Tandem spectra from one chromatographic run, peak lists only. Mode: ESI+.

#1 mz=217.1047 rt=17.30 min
strong (>30%): 217.1047
medium (5-30%): 54.9870 61.0422 79.9180 182.9777
weak (<5%): 106.0529 112.9760 150.0220

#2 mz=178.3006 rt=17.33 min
strong (>30%): 134.0963 149.1199
medium (5-30%): 51.0081 68.0826 79.0718 80.0712 121.0883 122.9764 163.1355

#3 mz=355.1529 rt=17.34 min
strong (>30%): 178.3012 355.1532
medium (5-30%): 65.8690 66.1582 67.2221 81.2689 85.7588 90.9526 99.1928 99.2925 120.2752 130.5885 168.6677 178.2949 281.4669
weak (<5%): 70.6602 85.7568

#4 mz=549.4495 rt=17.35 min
strong (>30%): 549.4492
medium (5-30%): 148.0654 148.0704 148.0757 148.0813 148.0869 148.0921 148.0973 290.3036 453.2472
weak (<5%): 88.8870 148.1025 148.1177 218.2514 314.7621 355.4071 441.2148

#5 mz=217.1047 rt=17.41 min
strong (>30%): 217.1046
medium (5-30%): 61.9727 68.9736 80.9262 96.8880 99.9500 106.1173 144.8294 148.0601 148.0658 148.0715 148.0770 148.0831 148.0890 148.0945 148.1001 148.1217

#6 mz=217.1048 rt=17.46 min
strong (>30%): 217.1047
medium (5-30%): 117.9807 148.0408 148.0833 148.1146 211.7980
weak (<5%): 101.0087

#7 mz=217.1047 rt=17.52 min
strong (>30%): 217.1046
weak (<5%): 67.9165 109.0437 134.8833 135.8532

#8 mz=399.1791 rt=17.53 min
strong (>30%): 399.1790
medium (5-30%): 142.9386 148.0833 148.0939 152.8095 184.0224

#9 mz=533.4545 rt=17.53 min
strong (>30%): 533.4542
weak (<5%): 112.1427 183.0003 212.9020 213.9667 281.7039 292.1537 333.0005 369.9607 375.8821 405.0992 415.0235 529.4191

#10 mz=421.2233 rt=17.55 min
strong (>30%): 341.2664
medium (5-30%): 88.9009 148.0575 148.0623 148.0676 148.0728 148.0781 148.0837 148.0891 148.0942 148.0994 267.1842 269.8960
weak (<5%): 64.0168 64.8906 75.9044 81.0367 116.9083 138.9683 261.7045 278.3079

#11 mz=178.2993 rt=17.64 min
strong (>30%): 134.0964 148.0737 148.0789 148.0847 149.1199
medium (5-30%): 121.0886 148.0530 148.0631 148.0676 148.0899 148.0952 148.1350 163.1355

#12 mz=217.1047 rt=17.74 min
strong (>30%): 217.1046
medium (5-30%): 95.0315 102.0162 127.8701 150.0786 161.9823 197.7757

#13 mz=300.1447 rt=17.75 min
strong (>30%): 300.1446
medium (5-30%): 72.0355 106.0650 148.0543 148.0599 148.0653 148.0719 148.0775 148.0840 148.0899 148.0958 148.1020 148.1073 277.0751 283.1746 289.7254
weak (<5%): 78.0458 81.9564 90.1184 110.1502 157.1344 181.9249 194.8690 197.2144 204.0732 205.8965

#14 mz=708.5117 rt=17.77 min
strong (>30%): 495.2663 607.3951 663.4570
medium (5-30%): 107.9517 224.9980 289.2259 327.0800 383.1423 439.9254 551.3312

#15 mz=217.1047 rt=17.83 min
strong (>30%): 217.1046
medium (5-30%): 59.9841 70.9607 75.9922 117.0502 163.0836 180.1175 199.2138

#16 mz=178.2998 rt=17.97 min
strong (>30%): 134.0964 149.1198
medium (5-30%): 53.0551 63.0800 115.9538 135.1042 151.8080 152.0084 163.9873

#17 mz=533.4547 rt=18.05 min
strong (>30%): 533.4544
medium (5-30%): 89.0827 101.9116 143.9756 148.0597 148.0653 148.0705 148.0760 148.0816 148.0872 148.0926 148.0980 148.1033 148.1136 149.9202 203.8378 255.7293 275.3348 322.3566 422.3535 508.1150

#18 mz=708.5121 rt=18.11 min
strong (>30%): 82.0970 96.9515 112.1056 123.9528 327.0789 336.0400 409.2024 495.2680 523.0497 542.6470 551.3320 607.3950 648.5935 663.4560

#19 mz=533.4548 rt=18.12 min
strong (>30%): 533.4545
medium (5-30%): 76.9387 148.0343 148.0397 148.0651 148.0710 148.0757 148.0812 148.0869 148.0922 148.0975 148.1029 180.8331 211.1652 304.1637 330.9347 424.2553 467.4704 518.2485
weak (<5%): 148.1132 235.1566

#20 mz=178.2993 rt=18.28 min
strong (>30%): 134.0964 149.1199
medium (5-30%): 107.0323 109.9948 121.0886

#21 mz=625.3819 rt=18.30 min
strong (>30%): 345.0686 401.1328 457.1943 513.2570 569.3193 625.3828
medium (5-30%): 77.1062 113.9187 130.8535 160.1889 219.9127 287.9546 324.0966 357.8049 485.9498 491.8390 566.2582

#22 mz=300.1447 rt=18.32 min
strong (>30%): 106.0651 300.1447
medium (5-30%): 93.0574 142.8860 148.0655 148.0708 148.0765 148.0824 148.0880 148.0936 148.0989 148.1046 175.0522 213.1371 245.7284 289.9088
weak (<5%): 144.0218

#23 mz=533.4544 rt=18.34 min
strong (>30%): 533.4547
medium (5-30%): 148.0664 148.0716 148.0771 148.0831 148.0887 148.0943 148.0998 148.1211
weak (<5%): 139.0929 145.1907 176.1246 313.3792 352.2171

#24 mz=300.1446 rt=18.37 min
strong (>30%): 300.1447
medium (5-30%): 84.9897 106.0651 148.0802 264.2959
weak (<5%): 88.9290 141.1355 149.8165 168.9605 181.1855 184.1661 248.8117 254.3043

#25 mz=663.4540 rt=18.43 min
strong (>30%): 327.0781 439.2035 495.2660 551.3290 607.3911 663.4538
medium (5-30%): 102.1108 181.9936 193.0581 216.7656 310.7112 379.0226 383.1407 403.1965 428.2871 520.8256

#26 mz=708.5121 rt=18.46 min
strong (>30%): 495.2689 551.3317 663.4570
medium (5-30%): 93.1219 284.0000 293.0979 295.8797 304.2735 327.0791 338.0458 398.1562 414.2664 419.9792 474.4153 544.3096 607.3917 665.5892

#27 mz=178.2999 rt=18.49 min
strong (>30%): 134.0964 149.1199
medium (5-30%): 51.9627 60.0250 62.9133 65.9802 70.9571 86.8881 98.0016 125.1380

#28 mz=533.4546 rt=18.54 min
strong (>30%): 533.4545
medium (5-30%): 79.0032 79.1042 94.9358 110.9106 116.0026 196.0951 230.2323 249.9066 384.4503 493.0557

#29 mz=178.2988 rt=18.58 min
strong (>30%): 134.0965 149.1198
medium (5-30%): 51.9177 55.0134 60.9055 100.9618 109.0224 120.0708 129.9918 131.0432 137.8748

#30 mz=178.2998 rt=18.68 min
strong (>30%): 121.0886 134.0965 148.0836 149.1199
medium (5-30%): 130.0872 163.1359

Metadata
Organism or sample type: Escherichia coli
MS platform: Orbitrap Fusion Lumos
Preparation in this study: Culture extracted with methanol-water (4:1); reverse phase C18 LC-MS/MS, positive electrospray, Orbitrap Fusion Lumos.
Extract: methanol-water (4:1)
Strain: BL21(DE3)
Method: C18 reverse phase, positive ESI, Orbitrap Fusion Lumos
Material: bacterial culture
Genotype: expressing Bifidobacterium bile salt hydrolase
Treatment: taurocholic acid and glycocholic acid
Bile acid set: conjugated (TG)
Title: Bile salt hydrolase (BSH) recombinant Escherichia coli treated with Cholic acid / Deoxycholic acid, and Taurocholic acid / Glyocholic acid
